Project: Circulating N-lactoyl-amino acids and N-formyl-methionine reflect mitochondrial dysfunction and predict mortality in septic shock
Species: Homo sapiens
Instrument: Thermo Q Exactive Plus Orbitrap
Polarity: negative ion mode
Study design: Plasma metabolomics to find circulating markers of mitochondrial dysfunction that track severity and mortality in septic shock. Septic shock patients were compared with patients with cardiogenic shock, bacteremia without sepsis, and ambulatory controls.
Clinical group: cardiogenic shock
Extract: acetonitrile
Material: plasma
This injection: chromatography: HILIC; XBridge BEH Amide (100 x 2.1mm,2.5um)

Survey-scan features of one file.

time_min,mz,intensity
7.10,120.012,2.8e5
7.10,320.062,1.3e5
7.10,191.058,4.9e4
7.10,240.015,4.8e4
7.12,260.999,3.9e5
7.12,373.003,9.3e4
7.12,336.051,4.3e4
7.12,382.994,4.2e4
7.12,74.007,3.0e4
7.12,508.001,2.9e4
7.14,91.030,2.6e5
7.14,300.991,1.2e5
7.14,276.973,6.6e4
7.14,349.089,4.5e4
7.14,262.995,4.3e4
7.14,102.056,4.2e4
7.14,141.023,3.7e4
7.17,191.108,1.3e5
7.17,190.934,6.0e4
7.17,166.015,3.4e4
7.17,236.988,2.8e4
7.19,411.043,5.1e4
7.19,164.978,4.2e4
7.19,202.120,3.2e4
7.19,425.005,2.8e4
7.21,296.038,1.7e5
7.21,134.018,1.1e5
7.21,163.025,8.4e4
7.21,425.998,7.4e4
7.21,103.004,6.4e4
7.21,118.942,5.8e4
7.21,273.891,3.6e4
7.23,174.041,7.1e4
7.23,221.060,4.2e4
7.23,521.036,3.4e4
7.25,154.062,3.9e5
7.25,368.059,6.3e4
7.25,358.976,3.7e4
7.29,146.046,1.4e5
7.29,213.002,1.2e5
7.29,200.945,5.7e4
7.29,203.068,5.0e4
7.29,384.951,3.9e4
7.29,141.023,3.9e4
7.29,191.051,2.8e4
7.31,135.030,4.4e5
7.31,195.051,3.8e5
7.31,165.040,2.1e5
7.31,145.014,1.1e5
7.31,142.996,7.1e4
7.31,116.960,3.8e4
7.31,286.917,3.7e4
7.31,213.078,2.9e4
7.34,220.887,3.1e4
7.36,295.005,8.0e4
7.36,302.147,3.8e4
7.36,141.012,3.7e4
7.38,154.062,5.3e5
7.38,455.007,7.8e4
7.38,82.954,5.5e4
7.38,105.019,4.3e4
7.38,177.040,4.1e4
7.40,144.976,4.5e4
7.42,204.971,2.1e5
7.44,286.974,1.1e5
7.44,182.989,5.6e4
7.46,274.141,5.1e4
7.49,100.986,2.4e5
7.49,344.959,6.4e4
7.49,410.988,4.5e4
7.51,114.980,6.7e4
7.53,196.984,6.5e4
7.53,182.013,3.1e4
7.55,223.118,3.3e4
7.55,283.139,3.0e4
7.59,201.136,2.5e5
7.59,191.011,1.1e5
7.59,332.961,3.6e4
7.59,352.946,3.5e4
7.59,360.990,3.1e4
7.61,126.905,3.6e4
7.61,141.023,3.0e4
7.63,368.920,3.4e4
7.63,158.970,3.4e4
7.68,246.981,2.9e5
7.68,204.913,5.5e4
7.68,368.976,4.3e4
7.70,182.032,4.3e5
7.70,328.985,1.2e5
7.70,183.016,5.3e4
7.70,139.026,5.2e4
7.72,85.005,3.2e5
7.72,167.021,1.9e5
7.72,426.961,2.9e4
7.76,254.961,3.5e4
7.79,181.010,5.8e5
7.79,433.026,4.2e4
7.81,282.958,1.7e5
7.81,305.023,7.4e4
7.83,298.932,1.1e5
7.83,364.961,7.7e4
7.83,116.973,4.9e4
7.83,310.979,4.3e4
7.83,446.965,3.1e4
7.83,387.027,2.8e4
7.85,260.976,1.9e5
7.85,262.955,1.4e5
7.85,263.013,1.3e5
7.85,220.945,1.3e5
7.85,270.943,4.9e4
7.85,200.955,4.5e4
7.85,98.949,3.9e4
7.85,141.012,3.7e4
7.85,278.987,3.6e4
7.87,200.986,9.8e4
7.87,302.948,7.4e4
7.87,313.931,4.1e4
7.87,252.925,2.9e4
7.89,116.929,6.5e5
7.89,345.015,6.5e4
7.89,380.935,5.6e4
7.92,180.952,4.6e4
7.92,360.934,2.8e4
7.94,276.950,3.7e4
7.96,269.123,4.1e4
7.98,187.120,1.7e5
8.00,213.086,1.1e5
8.02,359.093,8.3e4
8.02,118.051,7.4e4
8.02,397.048,3.8e4
8.02,413.023,3.6e4
8.02,147.041,2.9e4
8.04,337.111,1.9e5
8.04,375.067,1.3e5
8.04,419.114,6.6e4
8.04,309.037,4.7e4
8.04,353.085,4.5e4
8.04,285.155,3.5e4
8.04,221.031,3.5e4
8.04,457.070,3.4e4
8.04,317.083,3.4e4
8.04,306.048,3.0e4
8.06,195.086,3.9e5
8.06,293.063,3.1e5
8.06,305.048,2.7e5
8.06,271.082,2.5e5
8.06,277.090,2.4e5
8.06,347.216,2.2e5
8.06,327.176,1.2e5
8.06,451.201,1.2e5
8.06,171.075,5.8e4
8.06,211.060,5.3e4
8.06,391.041,5.0e4
8.06,489.157,4.9e4
8.06,565.292,4.6e4
8.06,216.135,4.5e4
8.06,235.079,4.4e4
8.06,258.082,4.0e4
8.06,533.204,3.5e4
8.08,369.198,5.1e5
8.08,156.078,1.1e5
8.08,521.328,9.1e4
8.08,178.060,6.1e4
8.08,385.172,5.5e4
8.08,231.063,5.0e4
8.08,299.074,4.3e4
8.08,347.070,3.5e4
8.08,391.180,3.4e4
8.08,193.035,3.2e4
8.08,509.159,3.2e4
8.10,174.102,1.3e5
8.10,132.080,4.3e4
8.12,104.036,9.1e4
8.12,467.175,7.0e4
8.12,155.046,6.2e4
8.12,445.193,3.8e4
8.14,94.981,6.6e5
8.14,341.192,2.3e5
8.14,168.078,1.4e5
8.14,189.125,1.2e5
8.14,107.046,1.0e5
8.14,299.170,6.5e4
8.14,355.208,6.2e4
8.14,423.195,6.1e4
8.14,175.072,4.0e4
8.14,178.072,3.4e4
8.14,127.051,3.4e4
8.14,96.978,3.1e4
8.14,190.931,3.0e4
8.14,160.062,2.9e4
8.16,154.062,7.2e5
8.16,313.089,1.2e5
8.16,229.081,5.7e4
8.16,487.177,5.0e4
8.16,95.981,4.1e4
8.16,461.152,3.6e4
8.16,131.077,3.5e4
8.16,230.076,3.5e4
8.18,319.064,7.8e5
8.18,293.176,1.8e5
8.18,333.079,1.6e5
8.18,131.035,7.8e4
8.18,331.100,6.8e4
8.18,241.117,6.3e4
8.18,327.201,5.1e4
8.18,243.075,4.9e4
8.18,241.086,4.0e4
8.18,184.995,3.5e4
8.20,227.101,2.3e5
8.20,185.091,1.9e5
8.20,265.057,1.6e5
8.20,313.186,1.5e5
8.20,199.106,6.0e4
8.20,361.111,5.3e4
8.20,309.105,5.2e4
8.20,186.077,5.0e4
8.20,145.091,4.8e4
8.20,279.073,4.8e4
8.20,281.031,2.8e4
8.22,325.162,4.6e4
8.22,349.097,3.2e4
8.22,281.110,3.0e4
8.22,201.027,3.0e4
8.22,333.066,2.9e4
8.22,331.182,2.8e4
8.24,267.094,9.7e4
8.24,347.060,5.2e4
8.24,247.166,4.3e4
8.24,203.057,3.2e4
8.27,115.921,3.4e4
8.29,72.993,8.8e4
8.39,251.042,3.8e4
8.49,292.946,7.1e4
8.51,204.913,3.6e4
8.56,173.130,1.5e5
8.56,191.011,1.3e5
8.60,171.139,3.7e4
8.62,262.955,9.3e4
8.62,182.013,3.2e4
8.64,455.007,3.9e4
8.64,200.945,3.1e4
8.79,78.959,4.3e5
8.79,114.936,3.7e4
8.81,103.040,3.3e5
8.81,129.019,2.7e5
8.85,91.030,2.1e5
8.87,75.009,2.5e5
8.89,73.030,5.2e5
8.91,116.929,6.2e5
8.91,90.028,4.6e4
8.94,136.033,4.2e5
8.94,88.988,2.6e5
8.94,344.013,9.2e4
8.94,590.005,4.6e4
8.94,464.957,2.8e4
8.98,344.208,3.2e4
8.98,479.928,2.9e4
9.00,300.005,6.9e4
9.00,191.108,6.4e4
9.00,567.939,4.2e4
9.02,425.998,2.7e5
9.02,129.019,2.7e5
9.02,191.011,2.0e5
9.02,583.913,4.4e4
9.02,523.975,3.6e4
9.02,103.921,2.9e4
9.04,88.988,2.5e5
9.04,294.994,2.1e5
9.04,190.990,3.3e4
9.04,194.027,3.3e4
9.06,116.929,6.5e5
9.06,190.931,6.0e4
9.06,372.971,4.5e4
9.08,103.040,3.1e5
9.08,710.979,8.3e4
9.08,191.039,3.1e4
9.10,112.040,7.1e4
9.10,504.012,3.7e4
9.10,86.001,3.6e4
9.10,118.999,3.2e4
9.12,343.004,1.3e5
9.12,190.933,4.9e4
9.12,191.110,4.7e4
9.12,483.946,3.2e4
9.15,129.019,2.9e5
9.15,485.936,7.9e4
9.15,543.968,6.1e4
9.17,88.988,2.6e5
9.19,688.997,8.1e4
9.19,293.998,5.4e4
9.19,477.939,4.1e4
9.19,116.983,4.0e4
9.19,625.971,3.2e4
9.21,463.954,1.9e5
9.21,344.017,1.2e5
9.21,343.978,1.2e5
9.21,465.991,7.3e4
9.21,658.068,3.2e4
9.21,256.236,3.2e4
9.21,559.942,3.1e4
9.21,191.050,2.9e4
9.23,116.929,6.8e5
9.23,461.965,1.3e5
9.23,561.931,3.4e4
9.25,346.000,3.5e5
9.25,190.036,2.5e5
9.25,508.001,1.0e5
9.25,427.001,4.7e4
9.27,191.012,1.6e5
9.34,73.030,5.3e5
9.34,103.040,3.4e5
9.34,191.034,3.3e4
9.38,273.891,6.4e4
9.42,75.009,2.4e5
9.42,191.012,1.5e5
9.44,129.019,2.7e5
9.46,200.986,1.5e5
9.53,94.981,5.1e5
9.55,88.988,2.3e5
9.59,118.952,4.1e4
9.72,276.950,4.1e4
9.78,91.030,2.2e5
9.81,227.129,2.8e4
9.83,191.011,9.9e4
9.83,200.955,4.3e4
9.85,191.013,8.8e4
9.94,171.066,4.9e4
9.98,122.025,6.4e4
10.06,165.019,1.9e5
10.09,260.976,2.2e5
10.15,278.987,3.3e4
10.24,198.984,3.5e4
10.30,313.931,6.4e4
10.32,410.988,3.2e4
10.37,111.009,5.5e5
10.37,191.013,5.2e4
10.43,91.030,2.0e5
10.45,344.959,4.0e4
10.45,172.966,2.8e4
10.50,286.974,5.7e4
10.50,302.948,3.9e4
10.50,340.924,3.4e4
10.52,263.013,1.1e5
10.52,328.984,7.1e4
10.56,247.990,4.2e4
10.61,278.001,4.2e4
10.65,278.932,5.4e4
10.85,345.015,5.1e4
11.00,364.961,7.9e4
11.02,91.030,1.6e5
11.09,78.959,4.3e5
11.11,380.935,6.1e4
11.15,223.020,1.9e5
11.15,387.027,3.3e4
11.15,446.964,3.1e4
11.17,305.023,8.7e4
11.22,298.932,1.1e5
11.28,282.958,1.8e5
11.28,216.929,1.2e5
11.28,198.918,3.2e4
11.37,178.973,5.7e5
11.37,194.947,8.9e4
11.43,191.011,7.7e4
11.43,172.950,3.1e4
11.45,91.030,1.5e5
11.45,360.935,4.2e4
11.48,256.950,6.4e4
11.48,336.888,2.8e4
11.56,314.906,3.3e4
11.58,191.012,6.7e4
11.63,91.030,1.6e5
11.67,276.895,4.1e4
11.72,122.025,5.9e4
11.72,176.936,4.0e4
11.74,103.040,3.9e5
11.76,174.947,4.9e5
11.85,105.047,5.4e4
11.87,254.914,3.4e4
12.06,175.947,2.8e4
12.20,246.950,6.7e4
12.20,191.012,6.4e4
12.20,172.951,2.9e4
12.26,91.030,1.3e5
12.33,172.951,2.9e4
12.44,172.950,3.0e4
12.52,350.861,6.0e4
12.59,191.011,5.9e4
12.61,252.924,1.5e5
12.61,91.030,1.2e5
12.74,92.975,3.9e4
12.76,191.012,5.8e4
12.76,191.013,4.0e4
12.98,91.030,1.1e5
13.47,273.891,1.1e5
13.51,191.013,3.8e4
13.53,91.030,1.3e5
13.53,135.030,8.4e4
13.57,234.914,9.1e4
13.57,172.952,3.7e4
13.60,312.891,4.9e4
